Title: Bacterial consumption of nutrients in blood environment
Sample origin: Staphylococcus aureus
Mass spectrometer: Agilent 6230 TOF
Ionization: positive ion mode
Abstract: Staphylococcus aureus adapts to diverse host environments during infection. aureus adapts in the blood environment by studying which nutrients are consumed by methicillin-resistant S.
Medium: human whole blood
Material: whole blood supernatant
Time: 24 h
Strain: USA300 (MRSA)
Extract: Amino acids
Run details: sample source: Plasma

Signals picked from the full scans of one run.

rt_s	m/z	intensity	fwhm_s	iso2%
301	287.072	4.5e4	11	-
302	265.089	3.0e5	11	6
303	786.600	7.1e4	15	17
303	810.599	5.5e4	63	25
304	205.100	7.1e5	10	-
304	760.583	1.4e5	19	12
304	246.127	1.2e5	11	-
304	263.143	6.1e4	12	-
305	166.088	2.5e6	11	-
305	207.115	7.0e5	12	-
305	224.131	3.1e5	12	-
305	134.045	2.6e5	11	-
305	120.083	1.3e5	12	-
305	175.074	8.2e4	11	-
305	188.073	7.4e4	12	-
305	192.089	4.5e4	11	-
307	294.161	1.8e5	12	-
308	182.083	4.9e5	9	-
308	223.111	1.3e5	10	-
308	689.213	1.1e5	9	10
308	274.277	6.5e4	11	-
308	240.127	6.1e4	9	-
308	280.144	4.0e4	12	-
309	247.148	2.8e6	10	-
309	150.059	4.9e5	7	-
309	701.561	1.7e5	7	26
309	230.117	8.2e4	7	-
309	191.087	7.2e4	8	-
309	493.285	4.0e4	7	-
310	132.103	1.1e6	5	-
310	190.146	1.7e5	8	-
310	148.063	1.1e5	6	-
310	86.096	9.9e4	8	-
311	360.207	5.0e5	4	-
311	159.114	1.8e5	7	-
311	104.070	1.7e5	6	-
311	176.131	8.1e4	6	-
311	72.081	7.1e4	6	-
311	145.098	5.4e4	6	-
311	186.224	5.0e4	14	-
